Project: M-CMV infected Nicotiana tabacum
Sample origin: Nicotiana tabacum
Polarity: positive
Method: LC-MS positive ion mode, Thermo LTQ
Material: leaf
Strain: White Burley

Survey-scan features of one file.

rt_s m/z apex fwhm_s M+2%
164 319.2 1.4e4 2 -
164 271.2 1.3e4 8 -
164 414.4 1.2e4 2 -
165 236.1 2.4e4 3 -
165 165.0 2.3e4 5 -
165 179.2 1.9e4 6 -
165 266.1 1.7e4 5 -
165 86.2 1.7e4 4 -
165 358.3 1.6e4 3 -
165 189.1 1.5e4 6 -
165 372.2 1.2e4 3 -
165 240.3 1.2e4 6 -
165 190.1 4.4e4 3 -
165 468.3 2.7e4 2 -
165 440.1 1.4e4 2 -
165 193.2 1.3e4 4 -
165 298.0 1.6e4 2 -
166 484.0 3.6e4 7 -
166 326.2 2.8e4 4 -
166 606.3 1.4e4 2 -
166 441.2 1.2e4 7 -
166 262.0 1.2e4 5 -
166 231.1 4.1e4 2 -
166 231.9 4.0e4 4 -
166 850.8 3.6e4 3 -
166 377.4 3.4e4 2 -
166 582.9 2.3e4 2 -
166 602.4 1.8e4 4 -
166 378.5 1.8e4 3 -
166 654.1 1.7e4 3 -
166 500.9 1.5e4 5 -
167 508.0 7.1e4 2 -
167 331.1 6.5e4 2 -
167 275.0 4.6e4 2 -
167 853.8 4.5e4 2 -
167 849.7 4.0e4 2 -
167 420.9 3.4e4 2 -
167 154.1 3.3e4 2 -
167 386.1 2.3e4 3 -
167 508.9 2.0e4 3 -
167 388.1 1.8e4 6 -
167 276.1 1.7e4 3 -
167 585.1 1.6e4 3 -
167 419.4 1.5e4 3 -
167 415.6 1.5e4 2 -
167 857.3 1.4e4 2 -
167 488.2 1.4e4 4 -
167 851.9 6.0e4 2 -
167 479.9 5.4e4 3 -
167 274.1 5.2e4 2 -
167 284.0 3.6e4 3 -
167 486.0 3.4e4 3 -
167 233.1 3.1e4 3 -
167 642.3 2.9e4 2 -
167 272.2 2.5e4 5 -
167 469.3 2.2e4 3 -
167 82.3 2.2e4 4 -
167 641.6 1.7e4 2 -
167 658.1 1.6e4 2 -
167 396.5 1.5e4 3 -
167 505.6 1.4e4 6 -
167 936.5 1.4e4 2 -
167 655.3 1.3e4 4 -
167 82.8 6.8e4 12 -
167 351.1 4.3e4 2 -
167 340.3 2.9e4 2 -
167 652.2 2.4e4 3 -
167 651.1 2.2e4 2 -
167 497.9 1.9e4 3 -
167 873.8 1.9e4 2 -
167 502.9 1.7e4 2 -
167 382.2 1.6e4 2 -
167 341.2 1.4e4 4 -
167 638.0 1.4e4 2 -
167 362.1 1.3e4 3 -
167 612.1 1.3e4 3 -
167 380.2 1.3e4 5 -
167 663.8 1.2e4 4 -
167 586.2 1.2e4 3 -
168 350.8 3.8e4 3 -
168 194.1 3.1e4 7 -
168 339.3 2.6e4 3 -
168 464.2 2.5e4 3 -
168 363.7 1.8e4 3 -
168 375.9 1.6e4 2 -
168 462.1 1.4e4 4 -
168 608.2 1.3e4 2 -
168 332.2 1.2e4 6 -
168 287.1 4.3e4 3 -
168 282.2 4.2e4 2 -
168 281.4 1.9e4 3 -
168 445.4 1.8e4 2 -
168 440.4 1.7e4 3 -
168 294.2 1.6e4 2 -
168 578.8 1.5e4 4 -
168 429.4 1.4e4 3 -
169 358.3 3.1e4 2 -
169 427.6 2.9e4 4 -
169 374.2 2.5e4 1 -
169 353.1 2.4e4 4 -
169 291.0 2.3e4 7 -
169 283.1 2.1e4 2 -
169 324.6 1.7e4 5 -
169 352.1 1.5e4 4 -
169 308.1 1.3e4 2 -
169 437.3 1.3e4 3 -
169 296.0 3.0e4 6 -
169 424.3 1.7e4 3 -
169 492.2 1.2e4 3 -
169 411.3 4.9e4 2 -
169 321.0 2.2e4 7 -
169 175.1 2.0e4 3 -
169 433.9 1.4e4 3 -
170 266.1 6.1e4 2 -
170 375.3 3.6e4 2 -
170 174.1 3.0e4 4 -
170 496.5 2.4e4 2 -
170 309.3 2.3e4 3 -
170 271.2 2.1e4 3 -
170 452.1 1.5e4 3 -
170 184.1 3.9e4 7 -
170 317.2 3.6e4 2 -
170 311.4 1.7e4 3 -
170 448.2 1.4e4 2 -
171 398.1 5.5e4 2 -
171 245.2 3.9e4 3 -
171 347.4 2.4e4 2 -
171 403.3 1.4e4 2 -
171 257.2 6.3e4 2 -
171 303.5 3.2e4 4 -
172 340.3 4.9e4 2 -
172 425.3 3.9e4 2 -
172 339.3 3.4e4 2 -
172 341.3 2.1e4 2 -
172 260.2 2.4e4 2 -
172 419.6 1.4e4 3 -
172 193.2 1.4e4 8 -
173 562.9 2.3e4 1 -
173 356.1 1.6e4 3 -
173 441.1 1.5e4 5 -
173 355.2 1.3e4 3 -
173 367.5 1.6e4 3 -
173 238.2 1.4e4 2 -
173 373.3 1.3e4 3 -
173 417.3 1.2e4 3 -
174 178.1 5.1e4 2 -
174 209.2 4.0e4 3 -
174 218.1 3.1e4 8 -
174 227.1 2.2e4 3 -
174 219.1 2.0e4 3 -
174 395.1 1.8e4 6 -
174 416.3 1.7e4 3 -
174 221.2 1.5e4 2 -
174 368.2 1.3e4 3 -
174 352.1 1.2e4 7 -
174 278.5 3.3e4 3 -
174 522.4 2.0e4 3 -
174 395.4 1.9e4 9 -
174 326.1 1.8e4 2 -
174 331.2 1.3e4 2 -
175 166.1 5.2e4 3 -
175 317.2 4.9e4 2 -
175 705.4 3.8e4 2 9
175 347.5 2.2e4 4 -
175 165.0 2.2e4 12 -
175 230.1 1.6e4 6 -
175 226.2 1.4e4 5 -
175 248.1 1.8e4 3 -
175 440.2 3.7e4 4 -
175 311.4 1.8e4 2 -
176 297.0 1.6e4 12 -
176 191.1 1.3e4 11 -
176 468.3 1.2e4 2 -
176 423.2 5.4e4 2 -
176 445.3 4.0e4 3 25
177 235.2 1.6e4 10 -
177 360.2 4.1e4 2 23
177 404.1 2.8e4 2 -
177 506.2 1.5e4 2 -
177 101.2 1.4e4 3 -
177 405.3 1.3e4 7 -
177 121.0 1.2e4 12 -
178 536.1 2.5e4 2 -
178 295.7 3.9e4 6 -
178 399.3 3.7e4 2 -
178 183.1 2.6e4 11 -
178 400.4 2.5e4 3 -
178 160.1 2.1e4 20 -
178 270.2 1.2e4 10 -
178 290.0 1.9e4 3 -
178 511.7 1.3e4 2 -
178 480.3 1.2e4 4 -
179 431.2 5.0e4 1 -
179 523.3 2.4e4 2 -
179 330.0 2.3e4 2 -
179 359.4 2.1e4 4 -
179 578.6 2.1e4 2 -
179 504.2 2.0e4 3 -
179 376.3 1.8e4 4 -
179 316.2 1.7e4 2 -
